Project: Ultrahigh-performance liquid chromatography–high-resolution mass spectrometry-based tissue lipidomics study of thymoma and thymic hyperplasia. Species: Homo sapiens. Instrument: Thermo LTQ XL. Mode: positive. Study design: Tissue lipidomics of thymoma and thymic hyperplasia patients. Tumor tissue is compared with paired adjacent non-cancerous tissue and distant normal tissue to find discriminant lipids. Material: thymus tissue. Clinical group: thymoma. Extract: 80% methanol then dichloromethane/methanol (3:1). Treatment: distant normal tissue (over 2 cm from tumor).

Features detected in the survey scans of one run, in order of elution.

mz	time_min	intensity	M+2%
788.698	11.19	1.1e4	-
788.461	11.19	6.8e3	-
790.666	11.21	6.4e3	-
788.663	11.22	3.7e4	-
644.597	11.22	2.9e4	-
338.330	11.22	9.7e3	-
788.505	11.22	9.5e3	-
824.664	11.22	7.8e3	-
644.560	11.22	6.6e3	-
811.745	11.22	6.2e3	-
778.575	11.24	5.1e4	-
788.584	11.24	4.0e4	32
425.311	11.25	7.0e3	-
200.144	11.27	1.1e4	-
789.686	11.27	8.3e3	-
881.630	11.27	7.0e3	-
779.578	11.28	2.0e4	-
788.551	11.32	2.6e4	-
863.852	11.32	1.1e4	-
811.640	11.32	1.0e4	-
789.656	11.33	2.1e4	-
812.634	11.33	9.9e3	-
812.553	11.33	9.4e3	-
816.636	11.35	2.4e4	-
788.704	11.36	6.4e3	-
198.284	11.38	1.6e4	-
598.576	11.38	6.4e3	-
788.540	11.40	1.4e4	-
384.338	11.43	1.2e4	-
572.441	11.43	8.5e3	-
789.664	11.46	1.1e4	-
429.390	11.46	8.3e3	-
837.682	11.48	1.3e4	-
338.332	11.49	8.6e3	-
384.337	11.53	1.6e4	-
384.322	11.53	6.5e3	-
720.553	11.54	8.3e3	-
200.144	11.54	7.7e3	-
838.686	11.56	8.2e3	-
788.651	11.57	1.7e4	-
652.549	11.59	7.3e3	-
675.674	11.59	6.4e3	-
840.646	11.61	1.0e4	-
790.643	11.61	8.4e3	-
565.565	11.61	7.1e3	-
790.580	11.61	6.7e3	-
812.633	11.62	6.7e3	-
134.987	11.62	6.1e3	-
716.558	11.64	3.5e4	-
198.283	11.64	1.1e4	-
789.646	11.67	6.7e3	-
717.561	11.69	1.4e4	-
746.539	11.71	7.5e3	-
768.689	11.72	1.2e4	-
749.577	11.72	1.1e4	-
759.656	11.74	6.0e3	-
777.618	11.76	8.0e3	-
788.651	11.77	1.5e4	-
429.392	11.77	1.5e4	-
605.519	11.77	9.1e3	-
338.329	11.79	7.8e3	-
104.070	11.80	7.4e3	-
767.686	11.82	2.1e4	-
429.423	11.82	6.9e3	-
200.143	11.84	8.5e3	-
606.530	11.84	6.1e3	-
142.026	11.85	1.7e4	-
429.417	11.85	1.3e4	-
429.386	11.85	6.5e3	-
776.615	11.87	1.4e4	-
429.374	11.87	6.2e3	-
384.337	11.89	1.6e4	-
429.391	11.89	1.5e4	-
385.339	11.89	7.0e3	-
225.149	11.89	6.1e3	-
624.555	11.95	6.7e3	-
114.066	11.97	5.1e4	-
772.584	12.00	2.7e4	-
605.528	12.02	6.3e3	-
429.425	12.04	7.3e3	-
762.655	12.06	1.6e4	-
824.651	12.06	9.7e3	-
200.145	12.06	6.8e3	-
761.652	12.11	3.4e4	-
273.254	12.11	1.4e4	-
401.373	12.11	7.2e3	-
436.341	12.12	4.0e4	-
429.396	12.19	1.6e4	-
385.342	12.21	6.2e3	-
194.117	12.21	5.9e3	-
429.415	12.24	2.0e4	-
429.379	12.24	6.3e3	-
804.588	12.26	6.1e3	-
832.696	12.27	1.4e4	-
844.605	12.29	2.5e4	-
814.686	12.29	1.9e4	-
265.008	12.29	6.6e3	-
184.073	12.31	1.1e4	-
338.323	12.31	6.6e3	-
427.389	12.33	2.0e4	-
